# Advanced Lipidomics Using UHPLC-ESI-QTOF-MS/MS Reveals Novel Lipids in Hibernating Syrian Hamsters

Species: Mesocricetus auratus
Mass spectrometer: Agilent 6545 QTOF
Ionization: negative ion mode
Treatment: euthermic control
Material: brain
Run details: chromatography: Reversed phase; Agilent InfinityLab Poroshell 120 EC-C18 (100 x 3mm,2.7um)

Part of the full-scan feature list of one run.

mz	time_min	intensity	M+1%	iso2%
805.595	11.99	3.3e3	-	-
962.607	11.99	1.5e3	-	-
187.096	11.99	1.4e3	-	-
711.436	11.99	1.2e3	-	-
1062.702	11.99	1.2e3	-	-
1091.856	11.99	1.2e3	-	-
852.691	12.00	3.3e3	60	-
855.655	12.00	3.1e3	54	-
982.673	12.00	2.6e3	51	-
1140.674	12.00	2.0e3	-	-
641.536	12.00	1.4e3	-	-
579.534	12.00	1.4e3	-	-
1182.660	12.00	1.2e3	-	-
306.217	12.00	1.0e3	-	-
422.299	12.01	4.0e3	-	-
495.441	12.01	2.6e3	-	-
824.614	12.01	2.4e3	62	-
929.665	12.01	1.1e3	-	-
970.664	12.02	5.8e3	77	-
353.341	12.02	4.8e3	-	-
898.661	12.02	4.8e3	-	-
942.634	12.02	4.5e3	73	53
892.601	12.02	2.6e3	67	-
971.620	12.02	2.1e3	-	-
893.687	12.02	2.1e3	-	-
594.581	12.02	1.9e3	-	-
831.589	12.02	1.8e3	-	-
157.122	12.02	1.3e3	-	-
909.658	12.02	1.2e3	-	-
864.582	12.02	1.0e3	-	-
667.551	12.03	4.7e3	-	-
683.593	12.03	4.4e3	45	-
1028.767	12.03	4.2e3	62	-
927.687	12.03	3.7e3	-	-
1056.690	12.03	3.3e3	59	-
630.559	12.03	3.1e3	-	-
1008.693	12.03	2.3e3	53	-
656.574	12.03	2.1e3	-	-
447.269	12.03	1.9e3	-	-
734.593	12.03	1.8e3	-	-
682.533	12.03	1.6e3	-	-
794.604	12.03	1.4e3	-	-
483.305	12.03	1.2e3	-	-
622.476	12.04	2.3e3	-	-
687.512	12.04	2.2e3	-	-
754.655	12.04	1.5e3	-	-
757.627	12.04	1.4e3	-	-
205.159	12.04	1.3e3	-	-
468.413	12.04	1.1e3	-	-
337.234	12.04	4.3e3	25	-
701.602	12.04	4.3e3	50	-
727.619	12.04	3.8e3	52	-
964.705	12.04	2.4e3	-	-
984.741	12.04	2.3e3	-	-
821.593	12.04	2.2e3	-	-
752.603	12.04	2.2e3	-	-
674.582	12.04	2.1e3	-	-
936.675	12.04	1.9e3	-	-
638.605	12.04	1.4e3	-	-
823.595	12.04	1.1e3	-	-
693.565	12.04	1.1e3	-	-
393.170	12.04	1.1e3	-	-
232.169	12.04	1.0e3	-	-
753.583	12.04	1.0e3	-	-
501.240	12.04	9.4e2	-	-
746.591	12.05	4.5e3	48	-
593.019	12.05	4.5e3	-	-
1010.757	12.05	4.3e3	73	-
642.559	12.05	3.9e3	49	-
700.597	12.05	3.0e3	-	-
938.689	12.05	2.8e3	53	-
725.604	12.05	2.7e3	-	-
751.606	12.05	2.0e3	-	-
632.597	12.05	1.9e3	-	-
910.655	12.05	1.9e3	-	-
696.549	12.05	1.8e3	-	-
664.622	12.05	1.6e3	-	-
663.515	12.05	1.6e3	-	-
224.027	12.05	1.6e3	-	-
185.154	12.05	1.5e3	-	-
427.017	12.05	1.2e3	-	-
345.014	12.05	1.2e3	-	-
555.347	12.05	1.1e3	-	-
565.024	12.05	1.1e3	-	-
471.281	12.05	1.1e3	-	-
633.016	12.05	9.9e2	-	-
511.016	12.06	5.6e3	-	-
689.527	12.06	5.2e3	47	38
579.516	12.06	4.9e3	47	-
365.266	12.06	4.7e3	25	-
662.608	12.06	4.3e3	44	-
1037.711	12.06	4.2e3	-	-
347.010	12.06	4.1e3	-	-
636.592	12.06	3.5e3	50	-
722.630	12.06	3.4e3	55	-
1036.771	12.06	3.2e3	72	-
870.622	12.06	3.1e3	-	-
699.587	12.06	3.0e3	-	-
720.578	12.06	2.8e3	54	-
313.077	12.06	2.2e3	-	-
1119.714	12.06	2.1e3	68	-
866.588	12.06	2.1e3	-	-
537.487	12.06	2.0e3	-	-
799.012	12.06	2.0e3	-	-
593.550	12.06	1.7e3	-	-
143.991	12.06	1.7e3	-	-
441.032	12.06	1.7e3	-	-
359.030	12.06	1.5e3	-	-
672.571	12.06	1.5e3	-	-
199.169	12.06	1.4e3	-	-
841.002	12.06	1.2e3	-	-
633.365	12.06	1.1e3	-	-
455.277	12.07	3.4e3	33	-
551.027	12.07	1.7e3	-	-
788.615	12.07	1.6e3	-	-
789.625	12.07	1.5e3	-	-
717.010	12.07	1.4e3	-	-
1024.758	12.07	1.4e3	-	-
1201.717	12.07	1.2e3	-	-
331.263	12.07	1.2e3	-	-
593.408	12.07	1.1e3	-	-
757.023	12.07	1.0e3	-	-
948.589	12.07	1.0e3	-	-
183.004	12.07	9.3e2	-	-
844.606	12.08	3.7e3	-	-
709.607	12.08	3.1e3	-	-
287.993	12.08	3.0e3	-	-
605.477	12.08	2.5e3	-	-
596.541	12.08	2.0e3	-	-
1038.707	12.09	5.6e3	54	-
896.681	12.09	4.9e3	70	-
840.692	12.09	4.8e3	53	-
1060.686	12.09	3.3e3	68	-
978.682	12.09	2.8e3	-	-
650.301	12.09	1.5e3	-	-
900.706	12.09	1.5e3	-	-
896.603	12.09	1.4e3	-	-
171.138	12.09	1.4e3	-	-
327.181	12.09	1.1e3	-	-
718.634	12.09	5.5e3	53	-
1002.599	12.09	5.2e3	60	-
974.659	12.09	3.3e3	64	-
709.563	12.09	3.2e3	52	-
1084.602	12.09	2.8e3	55	-
730.575	12.09	2.6e3	-	-
960.740	12.09	1.9e3	-	-
868.606	12.09	1.6e3	-	-
894.612	12.09	1.5e3	-	-
903.689	12.09	1.3e3	-	-
854.575	12.09	1.3e3	-	-
1166.605	12.09	1.3e3	-	-
923.574	12.09	1.0e3	-	-
383.173	12.09	7.7e2	-	-
812.616	12.10	2.6e3	51	-
1132.899	12.10	2.4e3	54	-
994.716	12.10	2.4e3	69	-
966.687	12.10	2.2e3	83	-
1572.275	12.10	2.2e3	84	-
817.641	12.10	2.1e3	-	-
841.568	12.10	1.8e3	-	-
786.603	12.10	1.3e3	-	-
934.696	12.10	1.3e3	-	-
1026.659	12.10	1.2e3	-	-
1026.753	12.10	9.7e2	-	-
1610.290	12.11	5.1e3	91	51
595.541	12.11	3.9e3	-	-
1154.689	12.11	3.5e3	62	29
906.603	12.11	3.2e3	49	106
1104.868	12.11	3.2e3	92	51
926.707	12.11	2.7e3	51	-
1082.916	12.11	2.7e3	64	-
1118.884	12.11	2.6e3	77	-
1138.853	12.11	2.4e3	68	-
1111.951	12.11	2.4e3	-	-
944.657	12.11	2.3e3	54	-
557.493	12.11	2.2e3	-	-
1152.869	12.11	2.0e3	83	47
1166.884	12.11	1.9e3	-	-
984.671	12.11	1.9e3	-	-
1132.707	12.11	1.4e3	85	-
911.654	12.11	1.3e3	-	-
420.302	12.11	1.1e3	-	-
1054.783	12.12	5.4e3	73	28
1196.676	12.12	2.8e3	50	-
971.674	12.12	1.8e3	84	-
1278.679	12.12	1.5e3	63	-
1114.672	12.12	1.2e3	-	-
1028.616	12.13	3.4e3	56	28
382.376	12.13	2.5e3	-	-
1110.618	12.13	1.9e3	180	-
648.285	12.13	1.7e3	-	-
867.597	12.13	1.5e3	-	-
962.757	12.13	1.5e3	-	-
721.601	12.13	1.0e3	-	-
221.153	12.13	8.8e2	-	-
305.214	12.14	5.6e3	-	-
319.230	12.14	2.8e3	-	-
523.472	12.14	1.9e3	-	-
914.685	12.14	1.4e3	-	-
1111.621	12.14	1.2e3	-	-
